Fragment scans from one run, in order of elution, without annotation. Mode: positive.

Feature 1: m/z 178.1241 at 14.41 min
MEDIUM (4 to 15%): [136.0672 / 91.0533 / 138.0915 / 150.0857 / 98.0713 / 137.1377 / 121.0821 / 127.8931]
STRONG (15 to 50%): [119.0495]
VERY STRONG (over 50%): [178.1243]

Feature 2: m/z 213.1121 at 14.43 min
MEDIUM (4 to 15%): [131.0890 / 186.0675 / 170.1835 / 154.1679 / 195.1326]
VERY STRONG (over 50%): [130.0854]

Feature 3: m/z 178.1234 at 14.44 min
MEDIUM (4 to 15%): [150.0662 / 119.0447 / 151.0811 / 136.0731 / 161.9816]
VERY STRONG (over 50%): [178.1265]

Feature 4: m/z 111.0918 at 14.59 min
MEDIUM (4 to 15%): [97.0090]
STRONG (15 to 50%): [106.0127 / 96.0069 / 89.0019]
VERY STRONG (over 50%): [111.0931]

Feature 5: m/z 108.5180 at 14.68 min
STRONG (15 to 50%): [97.0089 / 89.5064 / 108.5185]
VERY STRONG (over 50%): [98.5130]

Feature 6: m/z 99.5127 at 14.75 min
WEAK (up to 4%): [88.0259 / 97.0674 / 82.9922 / 91.0107]
MEDIUM (4 to 15%): [77.9995 / 89.0033 / 98.0065 / 92.9472 / 93.0677]
STRONG (15 to 50%): [88.0038]
VERY STRONG (over 50%): [87.0043 / 97.0100 / 96.0098]

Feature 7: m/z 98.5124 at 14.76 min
WEAK (up to 4%): [81.0688 / 96.8800 / 90.9479 / 92.9419]
MEDIUM (4 to 15%): [77.9992 / 88.0054 / 95.0111]
STRONG (15 to 50%): [97.0100]
VERY STRONG (over 50%): [87.0044 / 96.0090]

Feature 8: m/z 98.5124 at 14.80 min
WEAK (up to 4%): [90.9633 / 93.1318 / 89.0093 / 96.9108 / 87.0681 / 94.0603 / 87.0990]
MEDIUM (4 to 15%): [97.0090 / 86.0067 / 88.0058 / 90.9471 / 77.9993 / 95.0117]
VERY STRONG (over 50%): [87.0044 / 96.0098]

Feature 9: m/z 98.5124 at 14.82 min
WEAK (up to 4%): [90.9460 / 78.0277 / 87.0804]
MEDIUM (4 to 15%): [97.0115 / 95.0129 / 88.9508]
STRONG (15 to 50%): [77.9990]
VERY STRONG (over 50%): [87.0041 / 96.0097]

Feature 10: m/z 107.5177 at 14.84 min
STRONG (15 to 50%): [105.0302 / 77.0021 / 97.9525]
VERY STRONG (over 50%): [95.0118 / 93.0200 / 86.0069]

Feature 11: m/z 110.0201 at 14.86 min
WEAK (up to 4%): [110.0213 / 108.0197 / 97.0109 / 90.9478 / 77.0031 / 88.0069 / 106.0144 / 95.9887 / 107.0189]
MEDIUM (4 to 15%): [98.0145 / 86.0071 / 105.0151 / 95.0125 / 99.9485]
STRONG (15 to 50%): [99.0137 / 77.9996]
VERY STRONG (over 50%): [87.0047 / 96.0098]

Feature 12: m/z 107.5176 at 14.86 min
MEDIUM (4 to 15%): [93.0165 / 84.0158 / 98.0128 / 97.9541 / 105.0159]
STRONG (15 to 50%): [95.0124]
VERY STRONG (over 50%): [86.0065]

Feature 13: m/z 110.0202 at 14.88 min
WEAK (up to 4%): [99.9473 / 90.9485 / 108.0194 / 110.0196 / 97.0129 / 107.0199 / 88.0043 / 82.9967 / 100.0154]
MEDIUM (4 to 15%): [98.0143 / 77.9990 / 86.0076 / 105.0156 / 95.0107]
STRONG (15 to 50%): [99.0136]
VERY STRONG (over 50%): [87.0047 / 96.0099]

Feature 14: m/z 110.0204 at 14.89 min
WEAK (up to 4%): [95.0121 / 97.0089 / 110.0215 / 106.0161 / 90.9478 / 108.0193 / 107.0201 / 77.0005 / 82.9972 / 88.0057]
MEDIUM (4 to 15%): [77.9995 / 98.0149 / 99.9482 / 86.0072 / 105.0155]
STRONG (15 to 50%): [99.0136]
VERY STRONG (over 50%): [87.0046 / 96.0097]

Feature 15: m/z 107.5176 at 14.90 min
STRONG (15 to 50%): [94.0445 / 99.0157 / 96.0104 / 97.9484 / 95.0099 / 105.0148 / 98.0154 / 103.0059]
VERY STRONG (over 50%): [93.0207 / 88.9553 / 84.0154 / 86.0049]

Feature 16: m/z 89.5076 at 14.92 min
WEAK (up to 4%): [77.0009]
MEDIUM (4 to 15%): [86.0072 / 77.9993]
VERY STRONG (over 50%): [87.0047]

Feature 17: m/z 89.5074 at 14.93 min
WEAK (up to 4%): [82.9965 / 86.9739]
MEDIUM (4 to 15%): [86.0067 / 77.9991]
VERY STRONG (over 50%): [87.0047]

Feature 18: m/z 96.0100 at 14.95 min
WEAK (up to 4%): [92.0037 / 93.0225 / 77.0041 / 86.0595 / 79.0532]
MEDIUM (4 to 15%): [86.0078 / 90.9477 / 77.9994]
STRONG (15 to 50%): [96.0104]
VERY STRONG (over 50%): [87.0046]

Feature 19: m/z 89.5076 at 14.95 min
WEAK (up to 4%): [76.9365 / 77.0040 / 74.9399 / 87.0944 / 81.9371]
MEDIUM (4 to 15%): [86.0069 / 88.0015]
STRONG (15 to 50%): [77.9997]
VERY STRONG (over 50%): [87.0046]

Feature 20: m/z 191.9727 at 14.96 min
MEDIUM (4 to 15%): [148.9902 / 173.9855 / 165.9875 / 146.9964 / 150.9664 / 116.9623 / 167.9701 / 186.9406 / 113.9623 / 149.9626 / 90.9472 / 149.9373 / 130.9605]
STRONG (15 to 50%): [132.9587 / 155.9728 / 174.9821 / 168.9814]
VERY STRONG (over 50%): [164.9849]

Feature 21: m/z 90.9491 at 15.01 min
WEAK (up to 4%): [81.9395 / 82.9974 / 82.9425 / 84.9192 / 88.9581]
MEDIUM (4 to 15%): [77.9993]
STRONG (15 to 50%): [90.9480]
VERY STRONG (over 50%): [87.0046]

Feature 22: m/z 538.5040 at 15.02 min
STRONG (15 to 50%): [507.4989 / 450.7823 / 538.5033 / 515.0511 / 498.6822 / 490.7719 / 460.7325 / 498.9855 / 452.7608 / 466.7626 / 485.2933 / 486.2221 / 522.5559 / 371.1121 / 474.7952 / 510.5140]
VERY STRONG (over 50%): [519.0063 / 510.0011]

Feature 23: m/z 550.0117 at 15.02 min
WEAK (up to 4%): [166.0266 / 431.9336 / 305.9027 / 471.5366 / 517.9854 / 341.9344 / 501.7776 / 343.2444]
MEDIUM (4 to 15%): [539.0052 / 133.9717 / 184.9500 / 539.5049 / 526.0022 / 540.0038]
STRONG (15 to 50%): [527.4929 / 115.9606]
VERY STRONG (over 50%): [538.5024 / 526.9963]

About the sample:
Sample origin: Mus musculus
MS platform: maXis
Dataset: CalTech murine model autism study
Keywords: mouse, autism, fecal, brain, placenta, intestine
